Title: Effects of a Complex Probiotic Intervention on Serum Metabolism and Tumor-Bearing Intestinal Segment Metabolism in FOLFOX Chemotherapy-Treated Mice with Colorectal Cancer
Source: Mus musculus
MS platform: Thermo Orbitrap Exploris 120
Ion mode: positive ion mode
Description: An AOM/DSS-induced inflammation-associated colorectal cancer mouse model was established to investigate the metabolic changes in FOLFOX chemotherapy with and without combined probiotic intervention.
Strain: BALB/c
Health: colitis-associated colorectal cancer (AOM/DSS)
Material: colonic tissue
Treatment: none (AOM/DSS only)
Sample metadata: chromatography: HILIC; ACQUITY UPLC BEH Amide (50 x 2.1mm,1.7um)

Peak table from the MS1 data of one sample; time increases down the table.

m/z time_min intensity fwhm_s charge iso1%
574.809 4.33 2.3e6 3 2 54
219.005 4.33 8.6e5 5 - -
248.078 4.33 6.9e5 5 - -
313.030 4.33 6.5e5 4 - -
346.055 4.33 5.8e5 5 - -
332.193 4.33 4.5e5 7 - -
273.037 4.33 4.2e5 5 - -
462.161 4.33 4.1e5 5 - -
270.060 4.33 3.6e5 5 - -
286.034 4.33 3.3e5 5 - -
539.290 4.34 9.5e5 3 2 49
239.139 4.34 7.3e5 6 1 13
530.773 4.34 5.6e5 3 2 54
172.108 4.34 5.2e5 6 - -
264.144 4.34 3.9e5 4 - -
364.065 4.35 2.4e6 6 1 11
388.219 4.35 1.0e6 4 1 16
249.144 4.35 6.5e5 5 - -
386.048 4.35 5.0e5 6 - -
447.232 4.35 3.3e5 5 - -
329.193 4.36 3.3e6 6 1 12
612.128 4.36 5.3e5 3 - -
445.158 4.36 3.5e5 4 - -
313.112 4.36 3.5e5 3 - -
262.176 4.37 1.8e6 4 1 12
261.156 4.37 1.4e6 4 - -
433.204 4.37 4.5e5 3 - -
427.095 4.40 2.3e6 6 1 15
399.145 4.40 1.2e6 4 1 24
690.597 4.40 4.1e5 3 - -
449.078 4.40 3.6e5 4 - -
257.149 4.40 3.1e5 3 - -
205.118 4.41 5.7e5 5 - -
305.001 4.41 5.3e5 8 - -
320.975 4.41 4.2e5 8 - -
351.662 4.41 3.3e5 3 - -
271.152 4.42 3.9e6 4 2 26
283.019 4.42 3.5e6 5 1 6
170.058 4.42 1.4e6 9 - -
243.026 4.42 1.4e6 8 - -
521.067 4.42 1.1e6 3 - -
225.016 4.42 1.0e6 4 - -
298.993 4.42 8.0e5 4 - -
541.298 4.42 6.3e5 3 1 27
543.049 4.42 6.3e5 3 - -
127.039 4.42 4.7e5 4 - -
489.231 4.42 3.9e5 3 2 43
588.788 4.42 3.4e5 3 2 90
261.037 4.43 1.8e6 5 1 6
278.063 4.43 1.1e6 4 - -
718.379 4.43 6.8e5 3 - -
419.225 4.43 6.7e5 3 1 17
664.172 4.43 5.7e5 4 1 27
207.005 4.43 4.7e5 4 - -
402.979 4.43 3.3e5 4 - -
567.281 4.44 5.9e5 2 - -
293.098 4.45 1.2e6 10 1 12
235.071 4.45 1.1e6 4 1 11
266.160 4.45 8.6e5 8 1 12
518.269 4.45 3.4e5 5 1 28
584.133 4.47 2.1e6 3 1 24
402.056 4.47 1.6e6 7 1 9
235.092 4.47 9.6e5 14 - -
314.668 4.47 6.0e5 3 2 36
424.038 4.47 4.3e5 7 - -
625.159 4.48 9.3e5 3 - -
315.203 4.48 6.7e5 18 1 16
433.216 4.48 4.7e5 5 - -
156.042 4.48 3.7e5 7 - -
233.149 4.49 3.2e6 3 1 10
244.165 4.49 1.5e6 6 1 11
543.075 4.49 4.2e5 5 - -
652.806 4.49 4.0e5 3 - -
338.076 4.50 1.8e6 4 1 9
389.132 4.50 4.4e5 5 - -
179.982 4.50 3.5e5 7 - -
424.065 4.51 1.5e6 5 1 6
164.008 4.51 1.4e6 7 - -
305.027 4.51 1.3e6 5 1 4
302.164 4.51 1.2e6 5 2 23
187.144 4.51 6.3e5 6 - -
220.004 4.51 5.7e5 7 - -
400.225 4.51 4.1e5 3 - -
565.084 4.51 4.1e5 4 - -
375.098 4.51 3.8e5 6 - -
406.146 4.51 3.5e5 3 - -
565.603 4.52 9.0e5 3 3 112
304.161 4.52 7.9e5 5 - -
387.089 4.52 5.4e5 9 - -
446.047 4.52 4.5e5 5 - -
373.232 4.52 3.1e5 4 - -
350.067 4.53 2.8e6 6 1 11
605.310 4.53 1.6e6 3 2 69
388.160 4.53 1.5e6 10 1 21
368.077 4.53 4.2e5 8 - -
392.114 4.53 3.5e5 5 - -
881.934 4.53 3.4e5 3 2 103
556.138 4.55 5.1e5 4 - -
840.913 4.55 5.0e5 3 - -
464.081 4.56 1.2e6 3 - -
669.079 4.56 8.1e5 4 1 36
307.083 4.56 7.2e5 3 - -
353.207 4.56 3.2e5 7 - -
472.609 4.56 3.0e5 3 3 67
635.141 4.57 1.4e6 3 1 26
754.178 4.57 1.2e6 3 1 24
185.071 4.57 9.2e5 2 - -
600.225 4.57 7.7e5 3 1 25
272.069 4.57 6.8e5 5 - -
272.073 4.57 5.9e5 5 - -
276.155 4.57 4.3e5 4 - -
174.112 4.57 4.2e5 8 - -
389.105 4.57 3.7e5 11 - -
651.115 4.57 3.5e5 3 - -
763.907 4.58 6.0e5 3 - -
1019.120 4.58 3.2e5 7 - -
463.588 4.59 2.0e6 3 3 77
415.135 4.59 8.3e5 5 - -
671.044 4.59 5.1e5 3 - -
694.715 4.59 4.7e5 3 - -
184.025 4.59 4.2e5 7 - -
796.225 4.60 5.5e5 5 - -
315.700 4.60 5.5e5 3 - -
234.087 4.60 4.5e5 3 - -
325.092 4.61 1.3e6 6 - -
929.488 4.61 1.2e6 4 2 72
754.910 4.61 9.8e5 3 - -
98.985 4.61 7.3e5 3 - -
684.256 4.61 7.0e5 3 - -
524.958 4.62 2.0e6 3 3 65
125.000 4.62 1.4e6 8 - -
347.074 4.62 9.1e5 9 - -
86.096 4.62 9.1e5 9 - -
394.087 4.62 8.4e5 5 - -
455.155 4.62 8.1e5 6 - -
1010.012 4.62 6.9e5 4 - -
548.332 4.62 6.6e5 3 - -
185.071 4.63 4.0e6 5 - -
222.029 4.63 2.4e6 9 - -
487.098 4.63 1.3e6 6 - -
342.017 4.63 1.2e6 9 - -
427.108 4.63 9.4e5 5 - -
539.290 4.63 8.6e5 3 - -
389.121 4.63 8.2e5 6 - -
204.148 4.63 5.0e5 5 - -
750.046 4.63 4.0e5 11 3 72
198.089 4.63 3.9e5 9 - -
550.205 4.63 3.1e5 5 - -
286.087 4.65 2.4e6 10 1 11
304.032 4.65 6.9e5 9 - -
618.354 4.65 6.1e5 3 - -
304.098 4.65 4.3e5 9 - -
887.791 4.65 4.3e5 3 - -
585.072 4.65 4.1e5 4 - -
876.448 4.65 4.0e5 3 - -
366.053 4.66 4.2e5 9 - -
537.270 4.66 4.1e5 3 - -
582.805 4.67 1.4e6 3 2 70
393.235 4.67 5.8e5 3 - -
264.055 4.67 5.7e5 10 - -
341.988 4.67 3.2e5 11 - -
345.078 4.68 1.7e6 6 - -
523.564 4.68 7.1e5 3 - -
951.213 4.68 5.7e5 2 - -
656.079 4.68 5.5e5 3 - -
523.314 4.68 4.0e5 3 - -
499.973 4.68 3.2e5 9 - -
184.049 4.69 7.8e5 3 - -
184.099 4.69 7.2e5 9 - -
352.064 4.69 3.6e5 12 - -
511.299 4.69 3.2e5 3 2 70
375.224 4.70 1.7e6 3 - -
551.302 4.70 1.5e6 3 2 48
961.504 4.70 4.3e5 4 - -
437.261 4.71 4.0e6 3 2 45
478.769 4.71 1.4e6 4 2 52
340.028 4.71 1.3e6 15 1 12
425.207 4.71 8.5e5 2 - -
442.747 4.71 6.5e5 3 2 46
326.014 4.71 6.0e5 11 - -
550.333 4.72 5.0e5 5 2 60
293.098 4.75 1.1e6 7 - -
627.201 4.76 4.2e5 2 - -
451.240 4.77 1.5e6 8 3 64
300.682 4.77 1.3e6 3 2 27
590.825 4.77 5.7e5 3 2 67
315.080 4.77 3.6e5 8 - -
903.773 4.77 3.4e5 2 - -
908.110 4.77 3.1e5 3 - -
480.777 4.78 1.2e6 3 2 47
358.185 4.78 5.3e5 7 - -
673.299 4.78 4.2e5 3 2 85
548.804 4.78 3.2e5 3 - -
132.077 4.79 1.7e6 32 1 5
662.694 4.79 1.0e6 3 3 90
197.101 4.79 8.6e5 9 - -
128.070 4.79 4.9e5 35 - -
295.078 4.79 3.4e5 6 - -
116.070 4.80 2.2e6 22 1 6
346.009 4.80 7.6e5 10 1 14
